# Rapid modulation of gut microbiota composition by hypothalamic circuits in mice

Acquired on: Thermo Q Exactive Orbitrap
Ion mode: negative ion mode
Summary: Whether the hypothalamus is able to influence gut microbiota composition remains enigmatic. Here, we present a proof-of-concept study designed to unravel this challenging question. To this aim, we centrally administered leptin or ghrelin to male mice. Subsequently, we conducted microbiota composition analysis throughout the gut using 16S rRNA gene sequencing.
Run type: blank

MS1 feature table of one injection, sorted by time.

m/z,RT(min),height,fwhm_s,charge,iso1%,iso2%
90.9941,12.92,9.9e4,106,-,-,-
174.9568,12.92,9.0e4,23,-,-,-
262.9113,12.92,2.5e4,22,-,-,-
248.9740,12.97,3.3e4,77,-,-,-
169.0631,12.97,3.2e4,26,-,-,-
156.9765,12.97,3.2e4,97,-,-,-
112.0166,12.97,3.0e4,42,-,-,-
119.0262,12.97,2.5e4,16,-,-,-
97.0128,13.03,5.4e4,23,-,-,-
242.9434,13.03,2.6e4,39,-,-,-
62.0011,13.03,1.9e4,64,-,-,-
364.9284,13.08,1.4e5,129,-,-,-
343.8937,13.08,5.0e4,55,-,-,-
384.8622,13.08,3.8e4,39,-,-,-
160.9726,13.08,3.6e4,52,-,-,-
124.0164,13.08,2.8e4,29,-,-,-
175.9820,13.08,2.6e4,26,-,-,-
182.9976,13.14,1.5e5,74,-,-,-
194.9065,13.14,7.5e4,142,-,-,-
116.9085,13.14,3.2e4,48,-,-,-
91.0290,13.19,2.1e5,19,-,-,-
182.9827,13.19,1.9e5,39,-,-,-
288.9467,13.19,1.5e5,168,-,-,-
100.9345,13.19,4.0e4,36,-,-,-
302.8979,13.24,7.1e4,113,-,-,-
122.9769,13.24,3.7e4,64,-,-,-
368.8996,13.24,3.5e4,48,-,-,-
211.9315,13.24,3.4e4,136,-,-,-
255.9220,13.24,3.1e4,42,-,-,-
168.9068,13.24,3.1e4,52,-,-,-
411.8810,13.24,3.0e4,97,-,-,-
273.8905,13.24,2.6e4,26,-,-,-
286.9118,13.30,2.0e5,142,-,-,-
178.8440,13.30,4.9e4,174,-,-,-
85.0047,13.30,3.7e4,42,-,-,-
127.0414,13.30,3.7e4,26,-,-,-
129.0319,13.30,3.6e4,42,-,-,-
125.0368,13.30,3.1e4,29,-,-,-
328.9039,13.30,2.6e4,26,-,-,-
91.0175,13.35,6.7e4,23,-,-,-
287.9114,13.35,4.7e4,84,-,-,-
229.9375,13.35,3.2e4,45,-,-,-
181.9774,13.35,3.0e4,19,-,-,-
268.9013,13.35,2.7e4,55,-,-,-
61.9752,13.35,2.3e4,177,-,-,-
209.9347,13.41,7.4e4,113,-,-,-
335.8909,13.41,6.1e4,119,-,-,-
112.9909,13.46,1.4e5,65,-,-,-
104.9551,13.46,1.1e5,207,-,-,-
138.0320,13.46,3.0e4,26,-,-,-
346.0561,13.46,2.7e4,29,-,-,-
161.8856,13.46,2.5e4,184,-,-,-
143.0724,13.51,3.5e4,42,-,-,-
121.0419,13.51,3.1e4,19,-,-,-
94.9956,13.51,2.8e4,29,-,-,-
137.9063,13.51,2.6e4,45,-,-,-
84.0287,13.51,2.1e4,23,-,-,-
182.9239,13.57,6.8e4,16,-,-,-
156.0062,13.57,3.2e4,64,-,-,-
257.9188,13.57,2.9e4,132,-,-,-
145.9509,13.57,2.5e4,58,-,-,-
182.9974,13.62,1.9e5,74,-,-,-
142.9973,13.62,7.3e4,284,-,-,-
212.9799,13.62,4.0e4,197,-,-,-
82.0413,13.62,3.7e4,36,-,-,-
212.9283,13.62,3.4e4,71,-,-,-
123.0576,13.62,3.3e4,48,-,-,-
161.9687,13.67,1.5e5,293,-,-,-
314.9305,13.67,9.8e4,165,-,-,-
300.9011,13.67,9.0e4,100,-,-,-
272.8823,13.67,7.1e4,136,-,-,-
183.0044,13.67,5.4e4,55,-,-,-
180.8412,13.67,4.2e4,133,-,-,-
112.9548,13.67,3.7e4,241,-,-,-
308.9980,13.67,3.5e4,26,-,-,-
140.9817,13.73,1.7e5,97,-,-,-
391.9082,13.73,8.4e4,103,-,-,-
287.9502,13.73,7.3e4,81,-,-,-
364.8894,13.73,4.0e4,103,-,-,-
191.9327,13.73,3.9e4,58,-,-,-
94.0053,13.73,3.9e4,26,-,-,-
94.9260,13.73,3.3e4,19,-,-,-
290.9423,13.73,3.1e4,110,-,-,-
224.8042,13.73,2.6e4,16,-,-,-
91.0166,13.78,4.8e4,26,-,-,-
113.0197,13.78,3.5e4,23,-,-,-
90.9344,13.83,4.4e4,32,-,-,-
408.8574,13.83,4.3e4,87,-,-,-
224.9204,13.83,4.0e4,68,-,-,-
204.9250,13.83,3.3e4,48,-,-,-
162.8953,13.83,2.8e4,23,-,-,-
243.0096,13.83,2.6e4,26,-,-,-
129.9376,13.83,2.4e4,58,-,-,-
288.9086,13.89,8.8e4,116,-,-,-
102.9497,13.89,5.1e4,264,-,-,-
183.0563,13.89,5.1e4,26,-,-,-
340.8705,13.89,4.4e4,161,-,-,-
118.9937,13.89,3.3e4,39,-,-,-
229.0878,13.89,3.3e4,39,-,-,-
228.9851,13.94,1.2e5,23,-,-,-
295.9204,13.94,6.2e4,129,-,-,-
173.9664,13.94,3.4e4,81,-,-,-
199.8875,13.94,3.1e4,26,-,-,-
165.0314,13.94,3.1e4,29,-,-,-
164.0478,13.94,3.0e4,87,-,-,-
148.9712,14.05,1.2e5,203,-,-,-
183.0043,14.05,5.9e4,42,-,-,-
90.9851,14.05,5.8e4,71,-,-,-
196.9475,14.05,5.0e4,113,-,-,-
146.9841,14.05,3.5e4,32,-,-,-
168.9821,14.05,2.8e4,78,-,-,-
112.9911,14.11,1.5e5,78,-,-,-
182.9223,14.11,9.2e4,65,-,-,-
103.0159,14.11,8.1e4,745,-,-,-
146.9731,14.11,6.6e4,207,-,-,-
297.9849,14.11,6.3e4,91,-,-,-
248.8872,14.11,5.9e4,90,-,-,-
328.9880,14.11,5.6e4,45,-,-,-
282.9404,14.11,4.0e4,81,-,-,-
222.9842,14.11,3.6e4,81,-,-,-
118.0061,14.11,3.6e4,78,-,-,-
112.0167,14.11,3.5e4,48,-,-,-
195.0519,14.11,3.1e4,61,-,-,-
408.8238,14.11,2.0e4,26,-,-,-
135.0313,14.16,4.2e4,16,-,-,-
121.0420,14.16,4.2e4,81,-,-,-
120.0215,14.16,3.2e4,65,-,-,-
61.9904,14.16,2.8e4,23,-,-,-
183.0004,14.21,1.0e5,23,-,-,-
91.0179,14.21,6.2e4,64,-,-,-
112.9925,14.21,5.5e4,45,-,-,-
237.9577,14.21,5.4e4,203,-,-,-
112.9830,14.27,1.4e5,64,-,-,-
145.9963,14.27,4.5e4,87,-,-,-
196.9211,14.27,3.2e4,35,-,-,-
229.0865,14.27,3.1e4,45,-,-,-
106.0421,14.32,1.3e5,13,-,-,-
114.0208,14.32,3.0e4,19,-,-,-
90.9937,14.37,8.5e4,32,-,-,-
61.9862,14.37,6.6e4,23,-,-,-
94.0054,14.37,4.3e4,29,-,-,-
95.0260,14.37,3.9e4,97,-,-,-
276.9705,14.37,3.1e4,65,-,-,-
212.9654,14.43,1.2e5,293,-,-,-
238.9495,14.43,6.3e4,84,-,-,-
91.9908,14.43,5.9e4,52,-,-,-
224.9206,14.43,4.3e4,26,-,-,-
232.9444,14.43,3.7e4,190,-,-,-
408.8576,14.43,3.5e4,52,-,-,-
168.9067,14.43,2.2e4,42,-,-,-
136.9110,14.48,5.8e4,190,-,-,-
265.1476,14.48,3.1e4,65,-,-,-
233.9247,14.48,3.1e4,36,-,-,-
370.8692,14.48,2.9e4,19,-,-,-
127.0029,14.48,2.9e4,26,-,-,-
62.0013,14.48,2.5e4,74,-,-,-
146.9743,14.54,5.9e4,52,-,-,-
232.9315,14.54,4.7e4,133,-,-,-
287.9117,14.54,3.6e4,35,-,-,-
306.9195,14.54,3.4e4,45,-,-,-
177.9534,14.54,3.3e4,65,-,-,-
123.0577,14.54,3.1e4,23,-,-,-
179.9816,14.54,2.4e4,49,-,-,-
98.9729,14.59,1.5e5,428,-,-,-
101.9819,14.59,6.2e4,49,-,-,-
132.9541,14.59,5.6e4,197,-,-,-
183.0549,14.59,4.8e4,74,-,-,-
128.0366,14.59,3.6e4,45,-,-,-
318.9570,14.64,3.4e4,39,-,-,-
226.9794,14.64,3.1e4,45,-,-,-
163.9300,14.64,2.8e4,87,-,-,-
208.9741,14.70,1.2e5,371,-,-,-
140.9816,14.70,1.1e5,20,-,-,-
90.9850,14.70,5.5e4,68,-,-,-
273.8906,14.70,4.1e4,74,-,-,-
386.8412,14.70,3.5e4,45,-,-,-
228.9826,14.75,1.4e5,110,-,-,-
239.9453,14.75,1.0e5,145,-,-,-
352.9428,14.75,5.1e4,52,-,-,-
224.9999,14.75,4.9e4,161,-,-,-
316.8745,14.75,4.8e4,123,-,-,-
143.0474,14.75,3.3e4,39,-,-,-
112.0055,14.75,3.3e4,29,-,-,-
212.9284,14.75,2.9e4,46,-,-,-
262.9894,14.81,6.2e4,284,-,-,-
354.9389,14.81,3.6e4,42,-,-,-
162.9411,14.86,8.9e4,55,-,-,-
170.9453,14.86,7.1e4,280,-,-,-
182.8976,14.86,5.0e4,352,-,-,-
146.9841,14.86,3.2e4,46,-,-,-
364.8892,14.86,2.8e4,23,-,-,-
240.9290,14.86,2.7e4,20,-,-,-
204.9249,14.92,4.2e4,65,-,-,-
242.9435,14.92,3.3e4,36,-,-,-
156.9764,14.92,3.2e4,100,-,-,-
125.0005,14.92,2.4e4,16,-,-,-
91.0282,15.08,1.9e5,19,-,-,-
144.9445,15.08,3.6e4,36,-,-,-
157.9773,15.18,2.0e5,294,-,-,-
90.9938,15.18,9.4e4,68,-,-,-
